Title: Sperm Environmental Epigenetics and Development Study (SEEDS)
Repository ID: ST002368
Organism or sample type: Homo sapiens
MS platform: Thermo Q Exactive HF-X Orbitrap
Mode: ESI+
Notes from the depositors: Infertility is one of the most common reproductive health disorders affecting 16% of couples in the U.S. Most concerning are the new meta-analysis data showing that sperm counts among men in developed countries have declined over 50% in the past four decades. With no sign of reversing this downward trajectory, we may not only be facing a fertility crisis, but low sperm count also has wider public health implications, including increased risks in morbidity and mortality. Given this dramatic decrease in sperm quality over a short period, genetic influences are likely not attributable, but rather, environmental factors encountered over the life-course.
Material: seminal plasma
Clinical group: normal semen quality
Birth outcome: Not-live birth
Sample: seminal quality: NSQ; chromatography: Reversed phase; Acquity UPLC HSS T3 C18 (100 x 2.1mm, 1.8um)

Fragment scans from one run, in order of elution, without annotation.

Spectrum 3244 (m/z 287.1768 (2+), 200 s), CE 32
{"mz_array": [70.065,84.044,86.097,102.055,112.087,115.086,154.062,166.114,175.119,192.106,209.093,221.630,222.123,222.657,225.645,230.635,231.137,248.648,269.126,278.174,278.666,287.177],
 "intensity_array": [101,113,112,54,58,35,39,55,76,40,44,87,63,80,40,624,119,77,34,67,59,1000]}

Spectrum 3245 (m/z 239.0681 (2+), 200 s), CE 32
{"mz_array": [70.065,84.044,84.081,107.049,120.081,130.050,136.076,140.002,194.047,194.548,203.053,203.554,207.552,216.558,217.058,225.053,225.563,230.556,239.069,241.037,263.034,281.045],
 "intensity_array": [43,104,24,206,124,22,66,40,271,42,289,51,33,1000,205,37,111,28,133,22,31,28]}

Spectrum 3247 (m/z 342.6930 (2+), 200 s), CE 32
{"mz_array": [70.065,84.044,86.096,102.055,112.086,115.086,132.102,166.115,175.120,195.076,213.087,222.657,241.083,247.622,286.151,286.650,288.204,290.163,298.184,313.169,313.672,342.693],
 "intensity_array": [82,177,102,27,53,38,20,50,28,24,22,61,40,21,421,122,25,31,22,102,20,1000]}

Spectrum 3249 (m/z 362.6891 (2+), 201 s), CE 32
{"mz_array": [67.294,70.065,84.044,84.080,110.071,112.086,115.086,175.120,187.513,231.087,254.160,297.142,297.641,298.168,306.144,353.685,354.179,362.689,529.275,571.288,684.393,702.384],
 "intensity_array": [23,44,32,37,30,35,55,46,21,27,28,115,38,33,97,75,57,1000,53,71,26,76]}

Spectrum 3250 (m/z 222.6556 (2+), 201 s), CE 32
{"mz_array": [207.032,209.012,225.043,227.022],
 "intensity_array": [205,54,1000,79]}

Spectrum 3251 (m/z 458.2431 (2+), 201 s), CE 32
{"mz_array": [70.065,84.044,101.071,110.072,130.050,136.075,147.077,148.061,155.082,183.077,200.102,241.081,258.107,259.093,276.117,284.135,310.141,311.135,423.715,433.145,452.222,477.127],
 "intensity_array": [817,422,584,1000,405,213,377,126,266,305,170,305,249,325,134,194,148,900,230,151,223,205]}

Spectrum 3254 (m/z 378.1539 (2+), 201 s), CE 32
{"mz_array": [70.065,84.081,86.097,110.072,112.087,120.081,168.675,200.121,283.095,290.106,304.107,305.131,313.110,325.627,327.129,334.637,351.641,360.648,369.142,369.651,370.141,378.155],
 "intensity_array": [461,218,172,148,507,328,155,143,203,204,234,243,231,196,171,178,199,307,227,1000,158,176]}

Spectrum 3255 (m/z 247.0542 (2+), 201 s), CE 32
{"mz_array": [72.081,84.044,107.049,118.086,130.050,156.102,184.097,224.543,230.102],
 "intensity_array": [676,281,26,1000,205,50,299,37,234]}

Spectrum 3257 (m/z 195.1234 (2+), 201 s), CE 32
{"mz_array": [84.044,84.081,86.097,129.102,163.115,240.135],
 "intensity_array": [258,269,578,1000,120,145]}

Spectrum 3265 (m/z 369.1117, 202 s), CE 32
{"mz_array": [56.965,72.960,83.976,163.006,165.022,176.039,178.054,179.002,183.033,186.022,190.017,192.033,204.033,208.027,222.044,240.054,351.102,369.112],
 "intensity_array": [206,50,26,35,41,140,27,23,25,40,27,24,239,27,1000,278,69,743]}

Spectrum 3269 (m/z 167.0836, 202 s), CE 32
{"mz_array": [104.058,120.081,121.084,132.053],
 "intensity_array": [26,143,1000,36]}

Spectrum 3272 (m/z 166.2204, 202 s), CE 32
{"mz_array": [103.054,120.081,131.049],
 "intensity_array": [33,1000,34]}

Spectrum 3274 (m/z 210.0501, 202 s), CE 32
{"mz_array": [117.987,210.050],
 "intensity_array": [6,1000]}

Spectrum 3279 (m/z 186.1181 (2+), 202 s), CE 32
{"mz_array": [69.407,80.945,84.045,84.081,86.096,96.044,98.061,112.113,116.967,124.039,126.055,129.102,138.055,140.071,140.143,144.066,144.998,159.985,168.066,171.998,172.992,203.936],
 "intensity_array": [40,39,416,120,215,36,35,43,55,42,1000,320,112,35,38,199,35,36,78,104,165,42]}

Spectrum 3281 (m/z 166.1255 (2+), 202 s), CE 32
{"mz_array": [103.054,120.081,131.049],
 "intensity_array": [26,1000,37]}

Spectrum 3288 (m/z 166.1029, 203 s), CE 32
{"mz_array": [103.054,120.081,131.049],
 "intensity_array": [32,1000,34]}

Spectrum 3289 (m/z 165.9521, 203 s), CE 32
{"mz_array": [103.054,120.081,131.049],
 "intensity_array": [32,1000,34]}

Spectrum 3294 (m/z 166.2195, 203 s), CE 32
{"mz_array": [103.054,120.081,131.049],
 "intensity_array": [30,1000,32]}

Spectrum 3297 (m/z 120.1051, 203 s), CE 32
{"mz_array": [91.054,93.070,103.054,118.065],
 "intensity_array": [74,267,1000,27]}

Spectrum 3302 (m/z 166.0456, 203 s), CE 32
{"mz_array": [103.054,120.081,131.049],
 "intensity_array": [35,1000,33]}

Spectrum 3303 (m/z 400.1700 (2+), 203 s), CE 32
{"mz_array": [70.065,87.055,88.039,96.045,98.024,110.071,112.087,113.071,116.071,120.081,140.034,141.066,157.061,196.061,255.110,312.624,321.138,348.140,386.215,501.243,581.208,641.259],
 "intensity_array": [1000,130,193,41,100,60,85,96,571,74,108,90,74,77,79,48,49,87,82,115,56,44]}

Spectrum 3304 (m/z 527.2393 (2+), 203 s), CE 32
{"mz_array": [84.045,86.096,87.055,88.039,110.071,141.102,155.118,183.113,200.139,211.109,213.098,221.104,226.082,228.134,324.138,470.225,518.731,584.243,712.294,809.308,826.344,827.350],
 "intensity_array": [76,449,174,331,421,125,195,266,1000,90,338,70,70,322,77,69,80,132,80,71,339,104]}

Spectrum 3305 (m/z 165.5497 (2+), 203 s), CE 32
{"mz_array": [103.054,120.081,131.049],
 "intensity_array": [24,1000,35]}

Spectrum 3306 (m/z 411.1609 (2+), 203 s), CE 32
{"mz_array": [70.065,112.087,113.072,116.070,255.109,319.129,320.130,340.640,341.141,367.646,380.654,386.210,389.166,389.667,392.119,755.335],
 "intensity_array": [70,21,28,37,20,25,23,126,29,37,46,45,1000,300,33,38]}

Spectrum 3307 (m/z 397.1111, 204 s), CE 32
{"mz_array": [210.050,397.111],
 "intensity_array": [1000,29]}

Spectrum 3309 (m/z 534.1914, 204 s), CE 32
{"mz_array": [56.965,72.960,84.044,84.081,110.071,175.119,176.039,204.033,210.050,222.043,240.054,302.791,304.159,351.100,369.112,369.219,387.122,512.717],
 "intensity_array": [61,21,28,22,67,27,57,176,26,487,109,22,29,41,1000,30,23,24]}

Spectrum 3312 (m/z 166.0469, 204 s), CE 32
{"mz_array": [103.054,120.081,131.049],
 "intensity_array": [33,1000,37]}

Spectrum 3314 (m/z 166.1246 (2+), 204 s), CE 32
{"mz_array": [103.054,120.081,131.049],
 "intensity_array": [25,1000,36]}

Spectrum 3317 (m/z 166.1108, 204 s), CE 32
{"mz_array": [103.054,120.081,131.049],
 "intensity_array": [32,1000,33]}

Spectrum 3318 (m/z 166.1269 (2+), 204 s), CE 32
{"mz_array": [103.054,120.081,131.049],
 "intensity_array": [25,1000,33]}

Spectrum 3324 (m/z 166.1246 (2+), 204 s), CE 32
{"mz_array": [103.055,120.081,131.049],
 "intensity_array": [25,1000,34]}

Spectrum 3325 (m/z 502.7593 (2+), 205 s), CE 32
{"mz_array": [70.065,74.060,84.044,102.055,112.087,116.071,133.061,143.082,161.092,171.076,189.087,210.050,279.677,335.688,380.191,389.196,445.739,446.238,458.253,494.247,494.749,502.760],
 "intensity_array": [40,26,25,35,36,103,26,63,50,31,42,41,31,36,43,27,89,28,47,377,148,1000]}

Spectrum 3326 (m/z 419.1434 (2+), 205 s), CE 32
{"mz_array": [70.065,152.997,195.079,204.074,251.034,254.125,267.043,268.031,269.048,282.106,282.600,302.788,309.604,310.079,339.618,340.112,370.616,379.631,388.144,388.642,397.149,397.651],
 "intensity_array": [278,103,124,77,91,513,188,93,100,189,137,80,115,478,83,162,128,136,846,292,1000,250]}

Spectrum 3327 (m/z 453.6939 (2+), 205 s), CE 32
{"mz_array": [84.045,84.081,102.055,110.072,126.056,129.066,129.103,147.077,153.066,158.092,171.077,175.119,293.135,304.164,305.173,336.652,433.206,435.683,443.211,534.246,585.261,621.274],
 "intensity_array": [459,319,164,1000,214,215,244,151,227,149,270,389,368,374,146,184,410,275,202,458,317,223]}

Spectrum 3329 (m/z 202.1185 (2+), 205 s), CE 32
{"mz_array": [69.070,70.066,84.959,86.097,88.039,113.059,128.172,132.103,156.102,156.139,157.106,160.014,173.982,178.579,183.911,185.007,189.001,212.114,214.129,255.111,302.783,307.973],
 "intensity_array": [301,185,281,1000,356,180,159,192,236,258,168,184,194,236,299,188,558,357,226,577,173,182]}

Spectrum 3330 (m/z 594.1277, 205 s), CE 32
{"mz_array": [210.050,211.052,407.066,594.129],
 "intensity_array": [1000,21,37,139]}

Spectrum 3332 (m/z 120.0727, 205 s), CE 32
{"mz_array": [91.054,93.070,103.054,118.066],
 "intensity_array": [69,251,1000,31]}

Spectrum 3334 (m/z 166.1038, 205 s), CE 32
{"mz_array": [103.054,120.081,131.049],
 "intensity_array": [25,1000,33]}

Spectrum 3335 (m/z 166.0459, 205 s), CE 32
{"mz_array": [103.054,120.081,131.049],
 "intensity_array": [25,1000,33]}

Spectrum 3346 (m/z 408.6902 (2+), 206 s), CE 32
{"mz_array": [72.081,82.065,84.045,84.081,101.071,102.055,110.059,128.071,129.102,134.045,239.152,240.135,253.083,262.140,271.090,328.114,344.170,373.174,399.185,400.185,408.691,427.182],
 "intensity_array": [249,96,326,421,110,111,176,154,1000,110,101,258,106,201,98,255,102,170,103,110,682,110]}

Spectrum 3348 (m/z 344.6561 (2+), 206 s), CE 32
{"mz_array": [70.065,84.081,88.039,96.044,110.072,129.101,136.076,165.054,167.091,182.081,195.088,209.091,218.126,232.126,252.133,283.622,301.139,314.147,322.661,323.161,376.161,463.244],
 "intensity_array": [150,167,120,91,652,91,1000,255,153,307,200,110,309,125,77,142,159,184,955,298,137,105]}

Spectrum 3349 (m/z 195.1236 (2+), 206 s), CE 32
{"mz_array": [71.929,72.937,84.044,84.081,84.960,86.097,89.940,90.948,105.935,107.950,117.935,123.946,125.071,129.102,131.951,149.961,163.114,163.977,167.972,176.984,195.123,240.135],
 "intensity_array": [89,101,227,196,239,440,158,108,624,98,124,171,146,683,85,1000,74,131,320,96,175,131]}

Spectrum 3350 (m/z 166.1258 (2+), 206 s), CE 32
{"mz_array": [120.081,121.084,131.049],
 "intensity_array": [1000,31,38]}

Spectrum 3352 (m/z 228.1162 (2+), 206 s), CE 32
{"mz_array": [55.935,70.029,74.024,84.044,86.096,110.071,156.077,159.076,165.902,168.925,183.912,185.929,186.934,196.920,201.923,203.940,213.921,219.934,229.919,230.000,269.159,340.197],
 "intensity_array": [68,321,127,50,86,213,626,117,55,86,1000,106,46,61,333,134,179,60,70,135,117,142]}

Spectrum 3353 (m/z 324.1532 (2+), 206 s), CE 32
{"mz_array": [70.066,72.081,84.045,88.039,102.055,112.087,127.087,130.051,142.087,148.063,157.108,169.098,187.108,187.145,215.103,241.132,259.092,286.153,371.197,415.193,433.203,434.208],
 "intensity_array": [150,288,136,128,133,96,131,91,128,74,62,64,1000,75,118,76,71,72,62,109,617,114]}

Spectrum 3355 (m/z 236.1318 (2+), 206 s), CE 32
{"mz_array": [56.050,74.060,84.044,110.071,120.064,166.060,169.134,188.968,192.964,204.963,205.985,206.979,218.979,221.978,222.046,222.975,223.064,239.114,249.136,251.150,257.125,352.196],
 "intensity_array": [447,1000,541,987,177,335,168,158,310,269,211,357,171,302,155,698,308,408,164,520,394,309]}

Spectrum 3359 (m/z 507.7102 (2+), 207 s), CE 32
{"mz_array": [84.044,84.081,87.055,88.039,101.071,110.071,129.103,136.075,165.054,182.081,247.109,253.093,293.117,430.876,469.224,495.892,496.213,501.560,501.888,502.225,606.271,645.811],
 "intensity_array": [557,164,118,176,147,1000,114,623,229,244,96,235,101,86,94,116,119,248,226,179,98,105]}

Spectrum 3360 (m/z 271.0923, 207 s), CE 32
{"mz_array": [84.080,139.051,200.918,238.870,256.907],
 "intensity_array": [520,627,687,433,1000]}

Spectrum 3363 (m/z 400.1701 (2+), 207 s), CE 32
{"mz_array": [70.029,70.065,84.045,84.081,88.039,101.071,110.071,111.074,116.071,120.081,129.103,136.075,137.079,165.055,182.081,253.094,477.746,487.545,493.562,502.890,508.555,508.901],
 "intensity_array": [173,484,489,198,154,103,1000,135,199,347,198,486,117,133,221,101,91,87,89,229,206,83]}

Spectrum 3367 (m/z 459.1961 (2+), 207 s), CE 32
{"mz_array": [72.081,84.044,84.081,101.071,102.055,128.035,128.071,129.102,134.046,145.061,172.062,185.093,213.087,229.082,239.150,240.133,257.077,262.140,372.190,373.176,390.200,661.310],
 "intensity_array": [364,448,376,237,439,137,126,1000,114,231,104,716,258,801,187,286,255,402,118,163,113,387]}

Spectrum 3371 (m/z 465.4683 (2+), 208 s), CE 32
{"mz_array": [70.029,70.065,79.317,84.044,84.081,90.040,101.071,110.072,126.055,129.102,136.075,169.134,213.160,225.098,253.095,302.802,350.128,443.220,443.464,525.569],
 "intensity_array": [51,123,47,424,285,49,93,1000,69,285,51,64,74,68,98,52,59,71,118,85]}

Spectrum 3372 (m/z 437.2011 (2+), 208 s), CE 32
{"mz_array": [70.065,84.045,84.081,88.039,91.054,101.071,110.072,119.049,123.043,136.076,159.077,165.055,182.081,185.092,251.081,416.420,416.669,420.925,421.169,428.169,432.419,432.672],
 "intensity_array": [108,615,104,172,105,117,355,134,89,1000,170,232,295,103,89,132,160,165,149,113,104,95]}

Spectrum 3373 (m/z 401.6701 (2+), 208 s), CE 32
{"mz_array": [70.065,84.045,84.081,85.297,85.694,88.039,101.071,110.072,116.071,120.081,129.103,136.076,158.417,302.788,385.160,392.696,418.714,543.482,685.895],
 "intensity_array": [749,925,854,181,171,272,243,1000,335,737,756,550,188,437,210,288,268,204,242]}

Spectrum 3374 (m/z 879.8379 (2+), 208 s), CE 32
{"mz_array": [129.102,355.034,561.114,579.122,607.118,672.767,822.819,826.814,835.837,836.318,840.308,848.825,849.319,849.826,857.816,858.316,858.823,862.336,870.874,871.321,871.820,879.835],
 "intensity_array": [140,112,118,115,199,160,109,110,267,113,170,349,511,234,895,1000,386,143,309,850,541,900]}

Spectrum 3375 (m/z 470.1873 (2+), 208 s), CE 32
{"mz_array": [72.081,84.044,84.081,86.097,101.071,102.055,106.049,110.072,117.066,129.102,130.106,136.076,145.061,185.092,216.137,240.138,253.094,448.190,448.691,463.892,534.295,683.296],
 "intensity_array": [84,519,495,111,191,185,111,462,108,1000,125,188,140,332,89,116,154,592,139,136,95,116]}

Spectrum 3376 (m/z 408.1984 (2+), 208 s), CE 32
{"mz_array": [72.081,84.045,84.081,101.071,102.055,128.071,129.102,134.045,136.076,239.150,240.134,242.115,262.140,270.108,327.130,363.167,373.172,381.178,390.199,399.688,408.199,546.290],
 "intensity_array": [161,344,377,187,105,137,1000,118,227,122,266,168,240,185,193,283,195,123,124,131,269,130]}

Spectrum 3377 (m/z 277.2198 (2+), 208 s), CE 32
{"mz_array": [66.020,70.065,81.070,84.044,84.081,84.961,86.096,98.097,99.081,110.072,112.112,114.055,124.991,129.138,143.003,205.002,218.869,223.014,235.170,243.371,248.993,268.708],
 "intensity_array": [232,276,1000,475,629,295,252,299,663,230,735,324,662,321,612,447,789,349,491,222,491,630]}

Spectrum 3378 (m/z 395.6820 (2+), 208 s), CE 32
{"mz_array": [72.081,84.045,84.081,101.071,110.071,129.102,172.606,239.151,240.140,259.080,262.142,337.151,355.160,373.168,378.277,440.619],
 "intensity_array": [879,857,265,232,538,1000,220,304,247,670,427,211,564,398,205,199]}

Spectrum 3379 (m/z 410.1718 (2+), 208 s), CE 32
{"mz_array": [62.564,70.029,70.065,72.081,84.045,84.081,86.096,101.071,110.072,129.103,130.105,136.075,145.060,225.229,226.121,401.183,656.588],
 "intensity_array": [144,254,173,606,537,449,230,179,1000,847,171,319,195,192,334,192,188]}

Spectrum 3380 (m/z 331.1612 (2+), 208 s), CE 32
{"mz_array": [70.065,72.081,82.990,84.044,84.081,89.285,102.055,110.072,129.102,183.113,367.210],
 "intensity_array": [467,1000,305,832,526,314,506,313,757,916,354]}

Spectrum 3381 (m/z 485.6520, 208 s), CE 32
{"mz_array": [70.065,72.081,84.044,84.081,110.071,129.102,136.075,169.066,421.651],
 "intensity_array": [508,409,877,938,1000,516,754,328,409]}

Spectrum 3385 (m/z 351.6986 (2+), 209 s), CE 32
{"mz_array": [70.065,84.044,84.081,86.096,102.055,110.071,112.087,129.103,209.095,222.655,230.633,278.186,286.149,286.645,287.177,295.157,295.655,302.775,313.169,342.696,343.189,351.698],
 "intensity_array": [109,235,63,126,105,86,56,64,47,88,48,117,86,85,98,327,70,52,82,100,89,1000]}

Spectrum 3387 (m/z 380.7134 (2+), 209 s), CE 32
{"mz_array": [72.081,84.045,84.081,86.096,129.102,130.050,147.077,185.165,186.124,186.167,213.160,234.108,297.153,315.166,362.204,384.189,402.199,419.224,530.256,548.268,549.273,647.328],
 "intensity_array": [376,42,163,1000,762,35,43,872,182,61,244,83,67,47,45,64,87,110,113,302,48,41]}
